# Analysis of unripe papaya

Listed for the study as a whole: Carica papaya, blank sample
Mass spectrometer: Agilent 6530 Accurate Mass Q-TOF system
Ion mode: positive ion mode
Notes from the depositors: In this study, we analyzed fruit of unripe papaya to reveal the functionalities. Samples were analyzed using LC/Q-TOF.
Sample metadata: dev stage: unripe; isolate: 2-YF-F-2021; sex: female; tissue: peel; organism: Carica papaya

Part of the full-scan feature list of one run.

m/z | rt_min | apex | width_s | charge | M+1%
114.092 | 42.30 | 1.5e3 | 18 | - | -
141.946 | 42.32 | 1.6e3 | 4 | - | -
183.963 | 42.34 | 2.3e3 | 33 | - | -
238.181 | 42.34 | 1.4e3 | 6 | - | -
163.131 | 42.36 | 1.3e3 | 17 | - | -
102.088 | 42.38 | 1.3e3 | 6 | - | -
274.271 | 42.39 | 1.3e3 | 2 | - | -
354.932 | 42.40 | 1.8e3 | 27 | - | -
102.088 | 42.41 | 1.4e3 | 2 | - | -
239.127 | 42.41 | 1.2e3 | 2 | - | -
313.905 | 42.41 | 2.5e3 | 28 | - | -
239.132 | 42.43 | 1.8e3 | 2 | - | -
185.096 | 42.45 | 2.1e3 | 5 | - | -
694.140 | 42.45 | 2.0e3 | 21 | - | -
158.083 | 42.46 | 1.6e3 | 2 | - | -
239.129 | 42.48 | 1.7e3 | 22 | - | -
158.080 | 42.53 | 1.7e3 | 6 | - | -
163.130 | 42.54 | 1.3e3 | 6 | - | -
238.180 | 42.54 | 1.7e3 | 18 | - | -
158.967 | 42.54 | 1.5e3 | 7 | - | -
185.092 | 42.55 | 1.6e3 | 3 | - | -
261.109 | 42.58 | 3.0e3 | 27 | - | -
408.307 | 42.61 | 1.5e3 | 21 | - | -
100.956 | 42.65 | 2.4e3 | 3 | - | -
274.272 | 42.65 | 1.5e3 | 5 | - | -
158.966 | 42.68 | 1.5e3 | 4 | - | -
113.952 | 42.69 | 1.6e3 | 5 | - | -
748.038 | 42.70 | 1.4e3 | 21 | - | -
185.091 | 42.70 | 1.6e3 | 2 | - | -
99.929 | 42.70 | 1.5e3 | 3 | - | -
140.991 | 42.73 | 2.8e3 | 4 | - | -
163.075 | 42.74 | 1.4e3 | 9 | - | -
158.968 | 42.75 | 2.3e3 | 13 | - | -
142.987 | 42.75 | 1.2e3 | 5 | - | -
185.095 | 42.75 | 1.6e3 | 11 | - | -
90.507 | 42.76 | 1.5e3 | 11 | - | -
137.964 | 42.77 | 2.6e3 | 68 | - | -
133.930 | 42.77 | 1.2e3 | 8 | - | -
97.959 | 42.78 | 2.2e3 | 3 | - | -
185.093 | 42.79 | 1.7e3 | 1 | - | -
125.970 | 42.81 | 2.2e3 | 8 | - | -
84.947 | 42.81 | 1.3e3 | 3 | - | -
694.141 | 42.83 | 1.5e3 | 20 | 1 | 45
261.108 | 42.83 | 1.5e3 | 9 | - | -
127.020 | 42.85 | 1.4e3 | 3 | - | -
110.008 | 42.85 | 1.6e3 | 21 | - | -
114.960 | 42.85 | 1.3e3 | 2 | - | -
87.934 | 42.87 | 2.3e3 | 26 | - | -
125.973 | 42.88 | 2.8e3 | 7 | - | -
97.958 | 42.88 | 2.5e3 | 2 | - | -
157.976 | 42.88 | 1.9e3 | 5 | - | -
109.944 | 42.88 | 1.4e3 | 2 | - | -
185.091 | 42.89 | 1.7e3 | 14 | - | -
239.125 | 42.89 | 1.6e3 | 3 | - | -
142.993 | 42.89 | 2.4e3 | 7 | - | -
111.944 | 42.91 | 2.6e3 | 23 | - | -
274.274 | 42.92 | 1.3e3 | 14 | - | -
133.930 | 42.92 | 1.4e3 | 18 | - | -
185.095 | 42.92 | 1.4e3 | 2 | - | -
102.955 | 42.93 | 1.4e3 | 5 | - | -
90.509 | 42.93 | 1.4e3 | 1 | - | -
142.996 | 42.93 | 2.7e3 | 2 | - | -
83.938 | 42.94 | 2.1e3 | 18 | - | -
181.987 | 42.94 | 1.4e3 | 6 | - | -
293.886 | 42.94 | 1.2e3 | 5 | - | -
201.996 | 42.94 | 1.8e3 | 13 | - | -
157.979 | 42.94 | 1.8e3 | 3 | - | -
90.507 | 42.94 | 1.2e3 | 12 | - | -
102.957 | 42.95 | 1.3e3 | 5 | - | -
84.953 | 42.96 | 1.7e3 | 4 | - | -
60.045 | 42.97 | 1.4e3 | 4 | - | -
109.947 | 42.97 | 1.3e3 | 4 | - | -
127.964 | 42.97 | 1.2e3 | 17 | - | -
201.999 | 42.97 | 1.7e3 | 2 | - | -
291.889 | 42.98 | 1.5e3 | 10 | - | -
218.211 | 42.98 | 1.3e3 | 8 | - | -
142.993 | 42.99 | 2.6e3 | 6 | - | -
114.965 | 43.00 | 1.6e3 | 14 | - | -
125.973 | 43.02 | 2.9e3 | 3 | - | -
102.956 | 43.04 | 1.2e3 | 5 | - | -
96.971 | 43.06 | 1.7e3 | 17 | - | -
924.014 | 43.07 | 2.4e3 | 21 | - | -
115.956 | 43.09 | 1.5e3 | 5 | - | -
113.953 | 43.09 | 2.6e3 | 4 | - | -
142.990 | 43.09 | 2.3e3 | 4 | - | -
157.977 | 43.10 | 1.8e3 | 13 | - | -
178.990 | 43.12 | 1.6e3 | 26 | - | -
163.074 | 43.12 | 1.3e3 | 13 | - | -
121.967 | 43.12 | 2.7e3 | 28 | - | -
125.979 | 43.12 | 2.2e3 | 2 | - | -
84.955 | 43.12 | 1.9e3 | 6 | - | -
153.960 | 43.12 | 1.4e3 | 2 | - | -
181.986 | 43.13 | 1.7e3 | 21 | - | -
408.308 | 43.14 | 1.2e3 | 21 | - | -
694.141 | 43.15 | 1.3e3 | 15 | - | -
125.973 | 43.15 | 2.1e3 | 3 | - | -
113.955 | 43.18 | 2.5e3 | 3 | - | -
109.945 | 43.19 | 2.2e3 | 8 | - | -
694.142 | 43.22 | 1.4e3 | 5 | - | -
748.036 | 43.24 | 1.3e3 | 4 | - | -
125.974 | 43.24 | 1.8e3 | 2 | - | -
142.996 | 43.26 | 2.1e3 | 2 | - | -
157.975 | 43.27 | 1.9e3 | 6 | - | -
261.108 | 43.28 | 1.4e3 | 2 | - | -
139.983 | 43.30 | 2.5e3 | 3 | - | -
99.931 | 43.31 | 2.6e3 | 9 | - | -
87.927 | 43.31 | 2.4e3 | 2 | - | -
114.978 | 43.31 | 1.5e3 | 7 | - | -
96.970 | 43.32 | 1.8e3 | 15 | - | -
186.981 | 43.34 | 1.6e3 | 3 | - | -
83.938 | 43.34 | 1.3e3 | 10 | - | -
694.141 | 43.35 | 1.3e3 | 8 | - | -
139.980 | 43.35 | 2.6e3 | 5 | - | -
163.075 | 43.36 | 1.3e3 | 12 | - | -
111.944 | 43.36 | 1.3e3 | 13 | - | -
186.979 | 43.36 | 2.1e3 | 16 | - | -
105.954 | 43.38 | 2.7e3 | 105 | - | -
99.928 | 43.38 | 2.2e3 | 7 | - | -
223.988 | 43.39 | 2.2e3 | 35 | - | -
142.962 | 43.40 | 1.8e3 | 5 | - | -
125.974 | 43.40 | 1.7e3 | 5 | - | -
114.982 | 43.43 | 1.5e3 | 2 | - | -
139.978 | 43.44 | 1.9e3 | 4 | - | -
114.975 | 43.45 | 1.6e3 | 2 | - | -
125.973 | 43.46 | 1.4e3 | 2 | - | -
96.966 | 43.46 | 1.4e3 | 5 | - | -
924.014 | 43.47 | 2.6e3 | 21 | - | -
98.012 | 43.47 | 1.9e3 | 20 | - | -
694.135 | 43.48 | 1.3e3 | 5 | - | -
142.963 | 43.49 | 2.0e3 | 4 | - | -
157.977 | 43.50 | 1.9e3 | 15 | - | -
142.053 | 43.50 | 1.2e3 | 2 | - | -
112.958 | 43.51 | 1.4e3 | 2 | - | -
99.927 | 43.52 | 1.8e3 | 2 | - | -
100.931 | 43.52 | 1.5e3 | 2 | - | -
408.308 | 43.52 | 1.3e3 | 20 | - | -
172.964 | 43.56 | 1.3e3 | 2 | - | -
246.864 | 43.56 | 1.6e3 | 3 | - | -
125.974 | 43.56 | 1.6e3 | 5 | - | -
112.959 | 43.56 | 1.3e3 | 2 | - | -
130.159 | 43.57 | 1.5e3 | 2 | - | -
114.980 | 43.58 | 1.6e3 | 11 | - | -
139.973 | 43.60 | 1.9e3 | 5 | - | -
200.000 | 43.61 | 2.3e3 | 35 | - | -
694.141 | 43.62 | 1.4e3 | 7 | - | -
142.961 | 43.63 | 2.3e3 | 2 | - | -
115.934 | 43.63 | 1.4e3 | 3 | - | -
98.012 | 43.64 | 2.1e3 | 39 | - | -
112.962 | 43.64 | 1.2e3 | 1 | - | -
125.970 | 43.67 | 1.6e3 | 2 | - | -
172.963 | 43.67 | 1.4e3 | 3 | - | -
142.053 | 43.67 | 1.2e3 | 4 | - | -
157.972 | 43.68 | 1.3e3 | 2 | - | -
100.956 | 43.68 | 2.0e3 | 9 | - | -
172.958 | 43.68 | 1.3e3 | 3 | - | -
139.973 | 43.69 | 1.8e3 | 1 | - | -
114.981 | 43.71 | 1.6e3 | 15 | - | -
99.929 | 43.72 | 2.4e3 | 18 | - | -
125.972 | 43.73 | 1.4e3 | 3 | - | -
97.934 | 43.73 | 1.4e3 | 4 | - | -
694.142 | 43.73 | 1.2e3 | 10 | - | -
184.983 | 43.75 | 1.5e3 | 1 | - | -
146.980 | 43.76 | 1.9e3 | 17 | - | -
142.962 | 43.77 | 2.1e3 | 9 | - | -
246.862 | 43.78 | 2.2e3 | 36 | - | -
100.956 | 43.78 | 1.6e3 | 6 | - | -
120.969 | 43.78 | 1.5e3 | 37 | - | -
184.985 | 43.78 | 2.0e3 | 22 | - | -
100.946 | 43.79 | 1.6e3 | 2 | - | -
172.965 | 43.79 | 1.2e3 | 2 | - | -
125.966 | 43.80 | 1.9e3 | 5 | - | -
142.054 | 43.80 | 1.3e3 | 4 | - | -
70.958 | 43.81 | 2.0e3 | 96 | - | -
114.983 | 43.82 | 1.5e3 | 2 | - | -
175.975 | 43.82 | 1.3e3 | 23 | - | -
924.014 | 43.82 | 2.6e3 | 21 | - | -
97.933 | 43.82 | 1.3e3 | 2 | - | -
157.990 | 43.83 | 1.3e3 | 3 | - | -
138.972 | 43.84 | 1.3e3 | 2 | - | -
99.927 | 43.84 | 2.1e3 | 5 | - | -
287.889 | 43.86 | 2.3e3 | 41 | - | -
96.965 | 43.86 | 1.3e3 | 14 | - | -
138.975 | 43.86 | 1.5e3 | 3 | - | -
159.972 | 43.86 | 1.2e3 | 21 | - | -
408.306 | 43.86 | 1.2e3 | 16 | - | -
128.953 | 43.87 | 2.1e3 | 80 | - | -
142.053 | 43.87 | 1.2e3 | 5 | - | -
142.964 | 43.87 | 2.0e3 | 3 | - | -
139.972 | 43.89 | 2.3e3 | 3 | - | -
112.957 | 43.90 | 1.5e3 | 4 | - | -
142.961 | 43.90 | 2.0e3 | 2 | - | -
142.053 | 43.94 | 1.2e3 | 11 | - | -
146.980 | 43.96 | 1.4e3 | 10 | - | -
178.989 | 43.98 | 1.4e3 | 1 | - | -
100.932 | 43.99 | 1.5e3 | 5 | - | -
287.887 | 44.00 | 1.9e3 | 3 | - | -
139.970 | 44.01 | 1.7e3 | 4 | - | -
223.990 | 44.02 | 1.4e3 | 2 | - | -
157.998 | 44.03 | 2.0e3 | 6 | - | -
142.961 | 44.04 | 1.7e3 | 4 | - | -
114.982 | 44.05 | 1.6e3 | 60 | - | -
121.138 | 44.07 | 2.4e3 | 20 | - | -
287.889 | 44.07 | 2.1e3 | 36 | - | -
85.942 | 44.07 | 1.3e3 | 33 | - | -
158.001 | 44.07 | 1.8e3 | 3 | - | -
96.962 | 44.09 | 1.4e3 | 16 | - | -
97.933 | 44.09 | 1.5e3 | 3 | - | -
172.960 | 44.09 | 1.4e3 | 8 | - | -
99.966 | 44.10 | 1.8e3 | 15 | - | -
125.966 | 44.10 | 2.4e3 | 24 | - | -
142.964 | 44.10 | 2.1e3 | 10 | - | -
138.975 | 44.12 | 1.2e3 | 7 | - | -
100.955 | 44.12 | 1.5e3 | 10 | - | -
99.968 | 44.12 | 1.8e3 | 3 | - | -
172.962 | 44.12 | 1.3e3 | 5 | - | -
246.862 | 44.13 | 2.0e3 | 19 | - | -
146.978 | 44.14 | 1.3e3 | 1 | - | -
100.932 | 44.15 | 1.4e3 | 10 | - | -
97.935 | 44.16 | 1.5e3 | 1 | - | -
98.013 | 44.17 | 1.8e3 | 1 | - | -
178.990 | 44.17 | 1.8e3 | 35 | - | -
146.980 | 44.18 | 1.4e3 | 24 | - | -
139.966 | 44.19 | 1.8e3 | 2 | - | -
98.010 | 44.19 | 1.6e3 | 1 | - | -
184.985 | 44.20 | 1.4e3 | 16 | - | -
246.860 | 44.21 | 1.6e3 | 3 | - | -
128.956 | 44.22 | 1.7e3 | 3 | - | -
246.863 | 44.22 | 1.6e3 | 8 | - | -
139.968 | 44.23 | 1.8e3 | 10 | - | -
98.963 | 44.23 | 2.6e3 | 25 | - | -
100.933 | 44.23 | 1.3e3 | 3 | - | -
223.988 | 44.24 | 1.3e3 | 9 | - | -
143.960 | 44.26 | 1.7e3 | 37 | - | -
143.961 | 44.27 | 1.4e3 | 3 | - | -
125.965 | 44.29 | 2.3e3 | 3 | - | -
924.015 | 44.29 | 2.8e3 | 21 | - | -
142.961 | 44.29 | 2.3e3 | 6 | - | -
123.966 | 44.29 | 1.7e3 | 73 | - | -
99.968 | 44.33 | 1.4e3 | 7 | - | -
97.933 | 44.33 | 1.3e3 | 4 | - | -
112.958 | 44.34 | 1.4e3 | 6 | - | -
223.987 | 44.34 | 1.2e3 | 6 | - | -
138.975 | 44.38 | 1.3e3 | 3 | - | -
142.966 | 44.39 | 1.7e3 | 1 | - | -
175.976 | 44.39 | 1.2e3 | 35 | - | -
139.972 | 44.40 | 1.6e3 | 2 | - | -
97.934 | 44.40 | 1.3e3 | 16 | - | -
246.861 | 44.41 | 1.8e3 | 9 | - | -
139.968 | 44.42 | 1.6e3 | 4 | - | -
84.938 | 44.43 | 1.3e3 | 3 | - | -
98.012 | 44.44 | 1.8e3 | 19 | - | -
184.985 | 44.45 | 1.3e3 | 7 | - | -
142.962 | 44.46 | 2.0e3 | 14 | - | -
112.958 | 44.47 | 1.5e3 | 4 | - | -
246.861 | 44.48 | 1.4e3 | 7 | - | -
99.966 | 44.48 | 1.6e3 | 10 | - | -
125.966 | 44.49 | 2.4e3 | 24 | - | -
139.966 | 44.49 | 1.8e3 | 2 | - | -
139.970 | 44.53 | 1.9e3 | 2 | - | -
246.861 | 44.55 | 2.2e3 | 7 | - | -
96.962 | 44.55 | 1.6e3 | 42 | - | -
100.932 | 44.57 | 1.8e3 | 4 | - | -
154.969 | 44.58 | 2.0e3 | 7 | - | -
287.887 | 44.59 | 1.2e3 | 2 | - | -
112.959 | 44.62 | 1.2e3 | 4 | - | -
123.966 | 44.63 | 1.3e3 | 7 | - | -
142.962 | 44.65 | 1.8e3 | 7 | - | -
175.977 | 44.66 | 1.5e3 | 10 | - | -
112.957 | 44.69 | 1.4e3 | 2 | - | -
139.967 | 44.71 | 1.4e3 | 1 | - | -
100.932 | 44.71 | 1.5e3 | 6 | - | -
159.971 | 44.72 | 1.2e3 | 7 | - | -
694.141 | 44.74 | 1.2e3 | 17 | - | -
100.931 | 44.75 | 1.2e3 | 2 | - | -
125.967 | 44.76 | 1.7e3 | 3 | - | -
172.961 | 44.77 | 1.3e3 | 3 | - | -
694.139 | 44.77 | 1.2e3 | 9 | - | -
139.968 | 44.78 | 1.7e3 | 4 | - | -
142.965 | 44.78 | 1.7e3 | 3 | - | -
223.987 | 44.79 | 1.3e3 | 8 | - | -
287.889 | 44.82 | 1.5e3 | 12 | - | -
125.967 | 44.83 | 1.8e3 | 3 | - | -
184.984 | 44.83 | 1.4e3 | 10 | - | -
143.960 | 44.87 | 1.5e3 | 9 | - | -
112.957 | 44.87 | 1.3e3 | 8 | - | -
246.862 | 44.90 | 1.4e3 | 5 | - | -
159.971 | 44.92 | 1.3e3 | 6 | - | -
139.968 | 44.92 | 1.4e3 | 6 | - | -
120.968 | 44.93 | 1.4e3 | 12 | - | -
114.984 | 44.93 | 1.3e3 | 2 | - | -
112.957 | 44.98 | 1.3e3 | 1 | - | -
